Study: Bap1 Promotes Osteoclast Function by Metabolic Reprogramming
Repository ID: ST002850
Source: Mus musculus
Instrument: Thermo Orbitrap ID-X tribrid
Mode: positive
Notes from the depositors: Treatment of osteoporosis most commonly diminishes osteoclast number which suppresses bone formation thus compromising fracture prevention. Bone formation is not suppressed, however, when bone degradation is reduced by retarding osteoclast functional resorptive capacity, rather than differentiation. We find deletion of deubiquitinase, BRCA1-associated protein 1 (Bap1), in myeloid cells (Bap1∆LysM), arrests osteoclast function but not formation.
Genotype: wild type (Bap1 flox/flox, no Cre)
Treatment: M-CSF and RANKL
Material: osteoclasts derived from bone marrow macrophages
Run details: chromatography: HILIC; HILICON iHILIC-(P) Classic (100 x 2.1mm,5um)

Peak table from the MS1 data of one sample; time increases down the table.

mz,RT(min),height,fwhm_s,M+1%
216.062,6.41,1.4e5,5,-
203.113,6.41,1.4e5,5,-
118.086,6.41,1.1e5,11,-
255.065,6.41,4.5e4,11,-
104.037,6.41,3.2e4,133,-
127.073,6.41,3.1e4,132,-
81.045,6.41,3.1e4,106,-
414.702,6.41,1.9e4,7,-
258.145,6.41,1.7e4,9,-
106.052,6.41,1.6e4,23,-
228.632,6.41,1.5e4,7,-
97.065,6.41,1.3e4,62,-
304.679,6.41,1.3e4,9,-
262.140,6.41,1.3e4,7,-
377.239,6.41,1.3e4,7,-
101.035,6.41,1.1e4,11,-
383.218,6.41,1.1e4,25,-
145.097,6.41,9.0e3,36,-
257.150,6.41,8.1e3,67,-
183.102,6.41,7.4e3,29,-
388.230,6.44,7.1e4,11,-
120.066,6.44,2.7e4,22,-
188.055,6.44,2.0e4,9,-
390.235,6.44,1.9e4,11,-
111.066,6.44,1.6e4,25,-
190.107,6.44,1.5e4,27,-
70.065,6.44,7.2e3,20,-
124.087,6.47,7.8e4,15,-
540.099,6.47,4.5e4,7,-
118.123,6.47,4.2e4,20,-
502.298,6.47,3.4e4,9,-
443.261,6.47,3.1e4,7,-
395.161,6.47,2.6e4,16,-
194.102,6.47,2.4e4,14,-
395.204,6.47,2.3e4,9,-
627.346,6.47,2.2e4,9,-
159.113,6.47,2.1e4,7,-
319.198,6.47,1.9e4,18,-
130.061,6.47,1.8e4,9,-
456.256,6.47,1.7e4,9,-
139.095,6.47,1.6e4,47,-
302.063,6.47,1.3e4,13,-
329.149,6.47,1.2e4,9,-
108.068,6.47,1.0e4,63,-
131.082,6.47,8.8e3,27,-
137.071,6.47,8.1e3,37,-
169.086,6.47,7.8e3,18,-
276.155,6.50,1.6e5,9,11
238.045,6.50,1.5e5,9,-
428.261,6.50,1.3e5,9,16
402.235,6.50,1.1e5,9,21
98.984,6.50,1.0e5,13,-
399.129,6.50,7.0e4,9,-
99.055,6.50,4.7e4,311,-
460.215,6.50,4.6e4,7,-
372.224,6.50,4.0e4,7,-
343.719,6.50,3.8e4,9,27
241.049,6.50,3.8e4,9,-
427.151,6.50,3.5e4,7,-
430.241,6.50,3.4e4,11,-
320.037,6.50,3.2e4,7,-
400.230,6.50,2.4e4,11,-
347.204,6.50,2.4e4,14,-
234.077,6.50,2.1e4,14,-
195.003,6.50,2.1e4,11,-
404.225,6.50,1.9e4,18,-
230.140,6.50,1.6e4,113,-
466.241,6.50,1.5e4,7,-
461.272,6.50,1.4e4,20,-
175.119,6.50,1.3e4,9,-
367.197,6.50,1.2e4,7,-
514.299,6.50,1.1e4,20,-
135.066,6.50,1.1e4,13,-
272.172,6.50,1.0e4,14,-
445.251,6.50,8.3e3,7,-
175.108,6.53,1.6e5,7,-
191.066,6.53,1.3e5,9,-
557.293,6.53,6.5e4,7,20
242.150,6.53,5.5e4,9,-
351.097,6.53,3.6e4,9,-
359.204,6.53,3.6e4,7,-
276.119,6.53,3.3e4,5,-
228.196,6.53,2.6e4,18,-
481.753,6.53,2.4e4,7,-
322.677,6.53,2.2e4,11,-
950.931,6.53,1.6e4,9,-
111.080,6.53,1.4e4,7,-
216.069,6.53,1.4e4,7,-
291.671,6.53,1.1e4,13,-
244.191,6.53,1.0e4,15,-
180.138,6.53,6.8e3,18,-
123.080,6.56,5.2e4,211,-
361.183,6.56,4.4e4,7,-
472.749,6.56,4.4e4,11,-
260.053,6.56,3.9e4,9,-
115.123,6.56,2.0e4,89,-
257.640,6.56,1.5e4,7,-
318.191,6.56,9.1e3,18,-
317.193,6.60,1.6e5,13,12
389.112,6.60,4.1e4,15,-
